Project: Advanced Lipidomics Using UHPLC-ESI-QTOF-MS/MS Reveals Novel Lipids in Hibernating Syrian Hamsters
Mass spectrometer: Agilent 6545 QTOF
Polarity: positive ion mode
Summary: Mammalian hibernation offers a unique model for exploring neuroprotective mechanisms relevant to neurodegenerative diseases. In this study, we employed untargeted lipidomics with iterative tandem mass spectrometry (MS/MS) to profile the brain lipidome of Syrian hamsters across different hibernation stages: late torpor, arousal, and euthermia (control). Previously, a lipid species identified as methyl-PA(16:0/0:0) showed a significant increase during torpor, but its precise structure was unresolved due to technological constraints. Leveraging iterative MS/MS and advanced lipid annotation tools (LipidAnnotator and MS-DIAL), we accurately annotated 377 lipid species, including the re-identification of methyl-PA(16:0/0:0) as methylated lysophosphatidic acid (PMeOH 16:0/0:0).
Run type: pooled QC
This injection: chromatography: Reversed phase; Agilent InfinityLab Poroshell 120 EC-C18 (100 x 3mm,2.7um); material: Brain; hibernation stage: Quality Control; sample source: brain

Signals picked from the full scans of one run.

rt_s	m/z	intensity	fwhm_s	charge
260	359.316	4.5e4	6	1
260	391.284	3.2e4	6	1
260	376.342	1.7e4	6	1
260	341.305	1.2e4	6	1
260	739.605	9.4e3	7	1
260	149.023	8.8e3	6	1
261	449.337	1.1e4	50	1
264	371.316	1.9e4	7	1
278	111.092	1.4e4	335	-
279	222.112	1.8e4	174	-
287	368.425	2.3e4	55	1
297	776.579	9.4e3	7	1
299	338.342	2.5e4	5	1
309	125.107	1.9e4	382	-
312	776.579	1.3e4	7	1
312	792.574	1.1e4	15	1
313	139.123	1.0e4	305	-
326	534.499	1.0e4	6	1
332	657.235	2.5e4	6	1
332	941.476	1.1e4	6	2
332	952.467	8.5e3	6	2
339	102.128	2.5e4	174	-
339	440.410	1.2e4	5	1
348	429.373	2.6e4	6	1
351	623.503	9.7e3	5	1
356	675.543	1.0e4	6	1
362	599.504	8.3e4	6	1
362	881.515	3.1e4	6	1
362	859.533	2.6e4	6	1
362	903.497	1.4e4	6	1
370	625.519	4.1e4	7	1
370	878.569	3.0e4	6	1
370	885.548	2.0e4	8	1
370	907.530	1.8e4	7	1
373	808.512	1.2e4	13	1
374	589.461	8.8e4	7	1
374	531.408	1.5e4	7	1
375	599.503	1.0e4	6	1
378	804.553	1.2e4	11	1
379	836.524	2.8e4	6	1
379	834.528	1.8e4	14	1
383	854.570	4.6e4	6	1
383	744.597	9.4e3	7	1
392	780.553	1.6e4	8	1
393	812.523	1.9e4	7	1
397	830.569	2.8e4	7	1
398	728.604	3.7e4	7	1
398	750.585	1.5e4	7	1
402	738.507	1.3e4	7	1
404	769.549	9.7e3	6	1
408	788.522	1.1e4	8	1
412	806.569	1.9e4	7	1
418	577.519	1.9e4	9	1
428	568.541	9.9e3	9	1
433	725.557	3.3e4	5	1
433	640.587	1.3e4	23	1
433	814.606	9.2e3	6	1
434	756.554	2.7e4	12	1
434	931.528	1.9e4	6	1
434	945.617	9.9e3	7	1
435	703.577	1.7e6	6	1
435	627.535	1.4e5	7	1
435	887.564	4.3e4	7	1
435	856.585	1.2e4	7	1
435	904.590	9.5e3	7	1
436	909.547	1.0e5	7	1
436	598.486	1.4e4	7	1
436	832.585	1.4e4	8	-
436	443.305	8.8e3	14	1
437	577.519	7.0e4	7	1
437	656.539	2.1e4	6	1
437	395.305	1.2e4	14	1
437	881.601	9.4e3	7	-
437	409.321	9.3e3	14	1
438	771.515	4.6e4	5	1
438	369.351	1.1e4	7	1
439	706.540	9.0e5	7	1
439	836.546	6.3e5	10	1
439	858.527	1.7e5	10	1
439	764.592	1.6e5	7	1
440	762.528	5.1e4	15	1
440	800.636	2.1e4	7	1
441	784.510	1.7e4	13	1
441	782.569	1.1e4	12	1
443	880.507	2.6e4	19	1
443	894.597	1.1e4	16	1
443	892.617	1.0e4	6	1
444	882.601	1.6e4	7	1
444	902.489	1.1e4	18	1
445	536.504	2.6e4	7	1
445	758.625	1.7e4	7	1
445	518.493	1.4e4	7	1
445	700.572	9.0e3	7	1
446	806.572	3.8e6	10	1
446	594.557	6.8e4	7	1
446	722.554	1.1e4	8	1
447	864.625	1.2e6	9	1
447	1612.129	8.9e3	5	1
448	828.553	1.9e5	7	1
448	844.525	1.0e4	8	1
453	729.592	2.8e5	8	1
453	751.572	2.3e4	9	1
454	732.556	2.3e6	12	1
454	790.609	9.2e5	12	1
455	754.537	1.4e5	12	1
456	788.544	8.0e4	15	1
456	810.525	1.8e4	16	1
459	832.588	7.2e5	9	1
459	890.640	2.7e5	8	1
459	854.567	4.9e4	9	1
459	840.554	2.9e4	8	1
461	764.525	7.0e5	8	1
461	786.506	1.4e5	8	1
461	822.576	7.4e4	7	1
461	808.487	2.2e4	9	1
461	1528.037	1.0e4	6	1
467	782.572	4.6e6	9	1
467	840.625	1.4e6	10	1
467	804.553	3.2e5	9	1
467	1564.130	2.0e4	6	1
467	820.525	1.8e4	9	1
467	690.506	1.1e4	8	1
467	1514.114	8.7e3	6	1
472	790.540	2.4e5	9	1
472	812.535	3.9e4	16	1
473	848.591	1.9e4	8	1
473	705.590	1.9e4	8	1
473	834.515	1.1e4	16	1
476	821.581	2.0e4	8	1
477	445.368	9.1e3	9	1
480	808.588	8.7e5	10	1
480	866.640	3.1e5	9	1
480	830.567	7.1e4	8	1
481	758.572	1.6e6	9	1
481	816.625	6.1e5	9	1
481	740.524	4.2e5	8	1
481	780.552	1.5e5	8	1
481	762.506	6.6e4	8	1
481	798.575	3.1e4	8	1
481	716.522	2.6e4	10	1
482	784.487	1.8e4	10	1
482	706.538	1.7e4	9	1
483	747.565	1.1e5	9	1
484	820.585	9.0e3	9	-
485	717.590	2.0e4	8	1
491	720.554	9.1e4	10	1
491	778.607	2.6e4	10	1
491	881.564	8.8e3	15	1
494	784.586	1.4e5	9	1
494	842.638	4.5e4	8	1
494	824.591	3.3e4	8	1
494	773.580	2.8e4	8	1
494	810.504	1.9e4	11	1
495	766.540	3.3e5	10	1
495	788.523	5.1e4	10	1
495	790.575	1.1e4	7	1
497	797.580	4.8e4	7	1
500	820.585	1.3e4	10	1
501	139.123	9.2e3	106	-
502	761.581	1.6e4	15	1
503	125.107	1.8e4	105	-
507	796.585	8.8e3	11	-
508	746.570	1.4e5	12	1
509	742.538	2.3e4	10	1
512	804.623	4.9e4	8	1
513	748.529	4.6e5	10	1
513	792.491	2.6e4	10	1
514	784.586	1.7e5	9	1
514	808.586	1.3e5	9	1
514	806.580	9.5e4	8	1
514	770.510	9.0e4	8	1
514	842.639	7.8e4	8	1
514	866.638	5.3e4	8	1
514	830.567	8.7e3	8	1
515	787.600	2.6e4	8	1
515	792.590	1.5e4	8	1
516	429.373	1.4e4	10	-
517	778.538	1.1e4	10	1
518	811.598	1.3e4	17	1
520	838.559	1.9e4	18	1
520	605.550	1.2e4	10	1
522	111.092	1.3e4	104	-
524	718.574	1.9e4	14	1
524	772.585	1.5e4	15	1
525	796.584	2.4e4	9	1
525	854.638	1.0e4	10	1
526	818.507	1.7e4	11	1
527	774.544	2.5e5	11	1
527	832.596	4.6e4	9	1
527	796.525	4.2e4	11	1
529	766.581	2.2e5	8	1
529	802.652	1.3e5	7	1
529	744.598	4.6e4	10	1
529	726.588	3.2e4	9	1
532	766.539	2.8e4	10	1
534	750.543	3.8e4	9	1
534	792.593	1.1e4	12	-
535	102.128	2.3e4	103	-
535	429.373	1.2e4	9	-
538	560.501	4.3e4	7	1
